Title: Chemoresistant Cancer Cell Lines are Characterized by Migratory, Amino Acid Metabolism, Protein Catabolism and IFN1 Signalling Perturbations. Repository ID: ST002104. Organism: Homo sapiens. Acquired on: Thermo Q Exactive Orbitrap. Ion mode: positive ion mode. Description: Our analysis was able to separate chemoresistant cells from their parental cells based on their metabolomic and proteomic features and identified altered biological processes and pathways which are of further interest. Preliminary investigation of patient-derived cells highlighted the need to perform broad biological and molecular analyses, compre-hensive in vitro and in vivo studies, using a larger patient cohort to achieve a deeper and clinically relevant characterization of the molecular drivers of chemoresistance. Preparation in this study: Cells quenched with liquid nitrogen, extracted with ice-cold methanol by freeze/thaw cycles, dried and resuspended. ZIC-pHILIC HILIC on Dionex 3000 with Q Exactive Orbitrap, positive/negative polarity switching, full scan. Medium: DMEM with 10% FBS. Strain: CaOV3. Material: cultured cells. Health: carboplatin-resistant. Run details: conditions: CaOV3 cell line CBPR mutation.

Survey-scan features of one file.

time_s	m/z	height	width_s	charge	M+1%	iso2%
958	643.838	1.4e6	25	-	-	-
958	1031.780	1.4e6	18	-	-	-
958	1021.758	1.3e6	17	-	-	-
958	1041.767	1.1e6	26	-	-	-
958	759.322	1.0e6	23	-	-	-
958	720.775	9.6e5	21	-	-	-
958	1115.761	9.5e5	29	-	-	-
958	1189.723	8.8e5	27	-	-	-
959	152.949	3.1e6	27	-	-	-
959	614.810	2.4e6	28	-	-	-
959	362.743	2.3e6	47	-	-	-
959	590.857	1.7e6	22	-	-	-
959	885.797	1.6e6	32	1	52	-
959	161.129	1.3e6	17	-	-	-
959	128.993	1.1e6	20	-	-	-
959	320.905	9.8e5	25	-	-	-
959	801.313	9.5e5	21	-	-	-
959	864.789	8.8e5	19	-	-	-
959	612.872	8.8e5	22	-	-	-
960	789.821	3.8e6	13	-	-	-
960	128.971	3.5e6	10	-	-	-
960	137.089	3.3e6	5	-	-	-
960	831.812	3.0e6	25	-	-	-
960	873.803	2.9e6	15	-	-	-
960	811.802	1.9e6	24	-	-	-
960	1094.751	1.8e6	19	-	-	-
960	1137.745	1.5e6	17	-	-	-
960	948.785	1.0e6	10	-	-	-
961	705.839	3.3e6	25	-	-	-
961	527.888	2.6e6	37	-	-	-
961	549.870	1.7e6	30	-	-	-
961	937.775	1.5e6	23	-	-	-
961	601.848	1.4e6	33	-	-	-
961	1147.731	1.1e6	15	-	-	-
962	676.811	3.8e6	31	-	-	-
962	674.838	3.4e6	26	-	-	-
962	702.496	2.8e6	55	-	-	-
962	530.828	2.4e6	32	-	-	-
962	717.833	1.8e6	34	1	40	-
962	779.833	1.6e6	31	-	-	-
962	957.785	1.4e6	16	-	-	-
962	782.774	1.4e6	21	-	-	-
962	190.954	1.2e6	21	-	-	-
962	137.030	1.1e6	20	-	-	-
962	802.814	9.7e5	27	-	-	-
962	128.917	9.5e5	31	-	-	-
962	844.774	8.6e5	26	-	-	-
963	129.957	4.6e6	45	-	-	-
963	358.893	3.8e6	37	-	-	-
963	906.776	3.5e6	26	1	17	-
963	979.766	1.6e6	25	-	-	-
963	404.233	1.3e6	37	-	-	-
963	465.887	1.3e6	28	-	-	-
963	1063.749	1.1e6	25	-	-	-
963	477.332	1.0e6	49	-	-	-
963	359.922	9.0e5	25	-	-	-
964	727.820	2.1e6	23	-	-	-
964	633.851	1.8e6	32	1	51	-
964	969.277	8.8e5	18	-	-	-
965	663.848	3.0e6	22	-	-	-
965	621.857	1.9e6	27	-	-	-
965	1105.740	1.4e6	10	-	-	-
965	641.299	1.2e6	16	-	-	-
965	658.776	1.0e6	23	-	-	-
965	382.905	9.7e5	29	-	-	-
965	1200.727	8.8e5	17	-	-	-
965	137.092	1.7e6	5	-	-	-
966	1010.767	1.9e6	25	-	-	-
966	999.776	1.4e6	9	-	-	-
967	137.057	1.7e6	15	-	-	-
967	128.941	1.5e6	22	-	-	-
970	261.023	8.7e5	37	-	-	-
974	137.050	9.6e5	5	-	-	-
975	137.054	2.3e6	35	-	-	-
975	137.082	2.2e6	48	-	-	-
975	259.025	1.7e6	37	-	-	-
976	128.936	1.3e6	10	-	-	-
976	137.029	8.8e5	46	-	-	-
977	318.939	8.6e5	9	-	-	-
978	416.877	1.0e6	11	-	-	-
978	270.895	9.8e5	12	-	-	-
979	190.993	1.5e6	10	-	-	-
979	584.841	1.0e6	12	-	-	-
979	137.114	9.5e5	35	-	-	-
980	147.077	5.2e6	81	-	-	-
980	186.912	3.5e6	13	-	-	-
980	164.074	2.1e6	15	-	-	-
980	395.215	1.9e6	38	1	24	-
980	310.113	1.5e6	12	-	-	-
980	266.897	1.4e6	11	-	-	-
980	668.824	1.2e6	9	-	-	-
980	836.785	9.4e5	8	-	-	-
980	204.923	8.9e5	14	-	-	-
980	823.594	8.8e5	10	3	78	-
981	226.905	2.6e6	14	-	-	-
982	164.930	5.3e6	15	-	-	-
982	110.072	1.5e6	62	-	-	-
982	332.895	8.9e5	17	-	-	-
983	142.948	4.8e6	15	-	-	-
983	234.077	4.3e6	58	-	-	-
983	212.975	1.3e6	10	-	-	-
984	732.803	1.7e6	13	-	-	-
985	648.821	1.7e6	15	-	-	-
985	816.785	1.5e6	11	-	-	-
985	276.156	1.4e6	13	-	-	-
985	502.841	1.1e6	13	-	-	-
985	144.994	9.6e5	32	-	-	-
986	396.848	1.9e6	14	-	-	-
986	137.085	1.9e6	4	-	-	-
986	462.821	1.2e6	10	-	-	-
986	586.821	9.2e5	13	-	-	-
986	144.998	8.6e5	36	-	-	-
986	356.856	3.8e6	14	-	-	-
986	564.839	2.4e6	14	-	-	-
986	626.840	1.9e6	15	-	-	-
986	480.857	1.9e6	16	-	-	-
986	418.856	1.9e6	12	-	-	-
986	794.802	9.4e5	16	-	-	-
986	440.838	9.2e5	15	-	-	-
986	330.073	8.7e5	51	-	-	-
987	542.858	4.3e6	16	-	-	-
987	396.874	4.1e6	16	-	-	-
987	705.939	9.2e5	14	-	-	-
988	137.063	1.9e6	53	-	-	-
988	710.821	1.7e6	15	-	-	-
988	100.112	1.4e6	51	-	-	-
988	144.973	9.9e5	51	-	-	-
988	618.198	9.5e5	12	-	-	-
989	312.892	5.6e6	15	-	-	-
989	334.874	4.7e6	16	-	-	-
989	458.875	1.7e6	17	-	-	-
990	580.813	1.4e6	13	-	-	-
990	144.963	1.0e6	9	-	-	-
991	268.903	2.3e6	14	-	-	-
991	664.795	1.2e6	9	-	-	-
991	242.879	1.1e6	11	-	-	-
991	642.814	1.0e6	13	-	-	-
991	726.795	9.2e5	14	-	-	-
992	228.910	2.7e6	16	-	-	-
992	374.892	1.8e6	15	-	-	-
992	412.822	1.1e6	8	-	-	-
993	94.930	3.6e6	5	-	-	-
993	372.830	1.9e6	11	-	-	-
993	180.904	1.8e6	15	-	-	-
993	290.909	1.7e6	13	-	-	-
993	474.849	1.4e6	13	-	-	-
993	496.831	1.2e6	13	-	-	-
993	186.919	1.1e6	15	-	-	-
993	158.922	1.0e6	21	-	-	-
994	412.849	2.8e6	11	-	-	-
994	558.831	2.5e6	14	-	-	-
995	306.858	3.3e6	12	-	-	-
995	137.092	1.5e6	8	-	-	-
996	268.864	1.2e6	14	-	-	-
997	328.866	4.2e6	14	-	-	-
997	178.993	2.2e6	9	-	-	-
997	322.831	2.0e6	12	-	-	-
997	306.884	1.6e6	12	-	-	-
997	388.804	1.5e6	11	-	-	-
997	490.824	1.2e6	14	-	-	-
997	200.975	1.2e6	8	-	-	-
997	611.026	9.7e5	10	-	-	-
997	618.073	9.7e5	17	-	-	-
997	596.788	8.6e5	12	-	-	-
997	350.848	3.1e6	13	-	-	-
997	244.884	2.2e6	17	-	-	-
997	574.805	2.2e6	13	-	-	-
997	428.822	2.1e6	13	-	-	-
997	390.867	1.4e6	16	-	-	-
997	256.941	1.3e6	9	-	-	-
997	284.877	1.2e6	14	-	-	-
997	512.805	9.9e5	13	-	-	-
998	122.946	2.2e6	23	-	-	-
998	216.949	1.8e6	9	-	-	-
998	202.893	1.8e6	15	-	-	-
998	589.045	1.8e6	13	1	21	-
998	196.878	1.1e6	17	-	-	-
999	194.967	2.8e6	10	-	-	-
999	366.822	1.9e6	14	-	-	-
999	232.923	1.8e6	9	-	-	-
999	284.838	1.6e6	16	-	-	-
999	170.093	1.4e6	99	-	-	-
999	627.000	1.4e6	12	-	-	-
999	137.089	1.2e6	24	-	-	-
999	137.057	1.2e6	7	-	-	-
999	528.780	9.8e5	10	-	-	-
1000	590.780	2.0e6	15	-	-	-
1000	272.915	1.2e6	10	-	-	-
1000	612.761	1.0e6	13	-	-	-
1000	288.889	9.8e5	9	-	-	-
1000	690.735	8.9e5	13	-	-	-
1001	406.840	1.7e6	14	-	-	-
1001	628.734	1.2e6	15	-	-	-
1002	210.941	1.7e6	9	-	-	-
1002	404.777	1.0e6	12	-	-	-
1002	346.838	8.7e5	15	-	-	-
1003	344.840	4.0e6	17	-	-	-
1003	584.089	2.5e6	16	1	26	-
1003	338.806	2.0e6	16	-	-	-
1003	706.083	1.1e6	16	-	-	-
1004	605.019	1.7e6	15	1	28	-
1004	185.077	9.0e5	20	-	-	-
1005	506.797	1.8e6	16	-	-	-
1005	642.974	1.0e6	13	-	-	-
1005	728.689	9.7e5	10	-	-	-
1006	444.797	2.8e6	16	-	-	-
1006	382.796	1.9e6	16	-	-	-
1006	137.052	1.3e6	5	-	-	-
1006	420.751	1.1e6	14	-	-	-
1007	262.856	1.2e6	20	-	-	-
1007	544.753	1.0e6	13	-	-	-
1007	606.754	3.2e6	16	-	-	-
1007	218.866	2.3e6	26	-	-	-
1007	706.709	1.2e6	16	-	-	-
1008	422.815	3.1e6	22	-	-	-
1008	354.780	2.5e6	27	-	-	-
1008	322.861	1.6e6	14	-	-	-
1008	524.770	1.5e6	26	-	-	-
1008	744.665	1.4e6	9	-	-	-
1008	608.752	1.1e6	16	-	-	-
1008	400.769	1.0e6	12	-	-	-
1008	806.665	9.8e5	18	-	-	-
1008	137.091	9.2e5	3	-	-	-
1009	644.708	1.3e6	17	-	-	-
1009	356.778	1.2e6	21	-	-	-
1010	300.812	2.9e6	26	-	-	-
1010	362.812	1.6e6	27	-	-	-
1010	424.813	9.7e5	21	-	-	-
1010	137.050	8.6e5	6	-	-	-
1011	260.858	4.5e6	26	-	-	-
1011	498.726	8.6e5	24	-	-	-
1012	174.896	1.2e6	39	-	-	-
1012	212.852	1.1e6	65	-	-	-
1012	100.112	1.0e6	34	-	-	-
1013	622.727	4.6e6	31	1	9	-
1013	662.681	1.3e6	28	-	-	-
1013	617.948	9.3e5	25	-	-	-
1014	460.771	3.7e6	33	-	-	-
1014	522.771	3.3e6	27	-	-	-
1014	398.770	2.0e6	28	-	-	-
1014	222.029	1.6e6	56	-	-	-
1015	462.769	1.5e6	23	-	-	-
1015	436.725	1.3e6	27	-	-	-
1015	824.637	1.0e6	28	-	-	-
1016	298.986	2.5e6	12	-	-	-
1016	722.683	2.1e6	28	-	-	-
1016	336.942	2.1e6	12	-	-	-
1016	309.166	1.9e6	15	1	28	-
1016	822.640	1.7e6	29	-	-	-
1016	560.727	1.5e6	23	-	-	-
1016	176.869	1.3e6	11	-	-	-
1017	261.031	4.9e6	12	1	12	9
1017	624.725	2.1e6	29	-	-	-
1017	762.636	9.1e5	31	-	-	-
1018	719.469	8.8e5	50	-	-	-
1018	760.638	1.6e6	23	-	-	-
1018	719.763	1.5e6	16	-	-	-
1018	724.682	1.3e6	29	-	-	-
1018	922.594	9.1e5	20	-	-	-
1019	738.740	1.7e6	16	1	31	-
1019	137.051	9.5e5	6	-	-	-
1020	660.683	2.3e6	27	-	-	-
1020	360.239	9.7e5	15	-	-	-
1021	720.264	1.1e6	21	-	-	-
1022	416.742	2.2e6	46	-	-	-
1023	168.923	2.1e6	62	-	-	-
1023	921.308	1.3e6	15	-	-	-
1024	740.655	3.4e6	50	1	18	27
1024	642.698	1.6e6	46	-	-	-
1024	860.594	1.1e6	25	-	-	-
1024	739.243	1.1e6	14	-	-	-
1024	176.863	1.0e6	30	-	-	-
1025	757.718	9.8e5	25	2	56	-
1025	250.808	9.2e5	25	-	-	-
1026	176.869	2.1e6	47	-	-	-
1026	170.921	9.7e5	67	-	-	-
1027	370.754	4.8e6	55	-	-	-
1027	372.752	2.4e6	40	-	-	-
1027	578.699	1.9e6	48	-	-	-
1027	878.567	1.6e6	44	-	-	-
1028	440.787	4.0e6	55	-	-	-
1028	576.701	3.4e6	50	-	-	-
1028	452.698	1.8e6	50	-	-	-
1028	480.742	8.7e5	46	-	-	-
1028	1076.479	8.6e5	33	-	-	-
1029	838.613	4.4e6	46	-	-	-
1029	840.611	2.8e6	49	-	-	-
1029	614.657	1.0e6	24	-	-	-
1030	876.570	2.0e6	43	-	-	-
1030	976.525	1.4e6	33	-	-	-
1030	137.089	1.2e6	5	-	-	-
1030	327.080	1.2e6	13	-	-	-
1030	176.902	1.0e6	5	-	-	-
1030	145.002	9.4e5	5	-	-	-
1031	381.010	4.3e6	13	1	15	22
1031	148.061	3.6e6	13	1	8	-
1031	242.642	3.2e6	20	2	26	-
1031	776.612	2.5e6	46	-	-	-
1031	418.965	2.4e6	14	1	16	26
1031	514.699	1.3e6	40	-	-	-
1031	940.285	1.3e6	17	-	-	-
1031	556.878	9.0e5	11	-	-	-
1031	472.322	8.7e5	26	-	-	-
1032	278.830	5.2e6	63	-	-	-
1032	456.922	1.8e6	11	-	-	-
1032	442.147	1.8e6	15	-	-	-
1033	414.743	4.1e6	51	-	-	-
1033	678.654	2.7e6	50	-	-	-
1033	180.872	2.2e6	71	-	-	-
1033	842.609	1.1e6	36	-	-	-
1033	902.329	1.1e6	22	2	68	-
1034	778.610	1.9e6	41	-	-	-
1034	288.007	8.8e5	66	-	-	-
1035	265.131	4.3e6	75	1	21	-
1035	940.566	1.4e6	44	-	-	-
1035	243.981	1.0e6	87	-	-	-
1035	176.860	9.6e5	65	-	-	-
1035	480.104	9.3e5	13	-	-	-
1036	717.467	5.2e6	78	-	-	-
1036	234.840	3.9e6	56	-	-	-
1037	219.027	4.4e6	13	1	13	-
1038	177.879	1.9e6	60	-	-	-
1038	978.523	1.4e6	31	-	-	-
1038	318.784	9.5e5	44	-	-	-
1038	137.082	9.3e5	15	-	-	-
1038	938.570	1.7e6	42	-	-	-
1038	380.785	1.1e6	44	-	-	-
1039	689.071	2.3e6	12	1	24	24
1039	454.698	1.0e6	38	-	-	-
1040	478.743	4.3e6	49	-	-	-
1040	727.026	1.3e6	15	-	-	-
1040	343.646	1.2e6	18	-	-	-
1040	764.981	9.0e5	14	-	-	-
1041	651.115	3.5e6	15	1	28	26
1042	137.054	1.2e6	7	-	-	-
1042	215.007	1.2e6	11	-	-	-
1042	176.850	1.1e6	10	-	-	-
1042	144.963	1.0e6	7	-	-	-
1042	137.085	9.1e5	16	-	-	-
1043	676.656	4.3e6	46	-	-	-
1044	238.876	3.1e6	60	-	-	-
1047	718.471	2.2e6	79	-	-	-
1048	176.863	9.3e5	23	-	-	-
1051	144.994	9.7e5	11	-	-	-
1051	542.742	8.9e5	49	-	-	-
1051	563.892	8.8e5	102	-	-	-
1052	140.918	1.2e6	48	-	-	-
1058	346.047	9.8e5	58	-	-	-
1062	411.189	2.0e6	109	-	-	-
1063	359.739	3.0e6	108	-	-	-
1064	304.162	2.2e6	14	-	-	-
1066	844.948	9.4e5	9	-	-	-
1066	137.060	9.0e5	26	-	-	-
1068	176.092	3.9e6	26	1	11	-
1068	145.001	9.0e5	5	-	-	-
1068	431.935	9.0e5	83	-	-	-
1077	841.704	9.9e5	5	-	-	-
1079	744.860	1.1e6	12	-	-	-
1085	433.933	8.9e5	103	-	-	-
1086	375.223	2.7e6	15	-	-	-
1088	144.966	1.0e6	32	-	-	-
1089	188.116	3.1e6	12	-	-	-
1094	744.678	1.2e6	13	-	-	-
1100	372.011	1.6e6	170	-	-	-
1101	841.867	9.2e5	16	-	-	-
1103	145.002	1.2e6	4	-	-	-
1112	96.928	2.3e6	16	-	-	-
1114	145.006	9.0e5	5	-	-	-
1122	96.928	1.7e6	30	-	-	-
1123	268.946	1.9e6	11	-	-	-
1124	841.700	8.7e5	5	-	-	-
1125	328.842	9.5e5	72	-	-	-
1126	230.990	4.8e6	16	1	7	8
1126	144.998	1.2e6	7	-	-	-
1127	777.108	8.9e5	10	-	-	-
1128	210.061	2.2e6	15	-	-	-
1128	268.809	1.2e6	15	-	-	-
1129	194.886	2.8e6	171	-	-	-
1130	174.887	4.2e6	12	-	-	-
1130	310.810	1.0e6	7	-	-	-
1131	212.842	3.1e6	13	-	-	-
1132	424.102	1.8e6	16	1	25	-
1132	176.884	8.7e5	11	-	-	-
1133	112.087	1.3e6	176	-	-	-
1133	196.869	9.3e5	14	-	-	-
1133	145.005	9.2e5	8	-	-	-
1133	147.984	3.7e6	226	-	-	-
1136	306.093	2.1e6	12	1	13	-
1137	192.888	3.0e6	171	-	-	-
1137	344.049	9.4e5	14	-	-	-
1137	841.697	8.8e5	5	-	-	-
1138	144.973	1.2e6	37	-	-	-
1141	779.608	1.2e6	5	-	-	-
1142	680.514	4.0e6	252	-	-	-
1142	370.013	2.8e6	223	-	-	-
1142	415.777	1.6e6	123	-	-	-
1143	712.220	8.7e5	8	-	-	-
1145	105.954	4.4e6	256	-	-	-
1145	659.826	1.1e6	5	-	-	-
1145	100.112	8.5e5	12	-	-	-
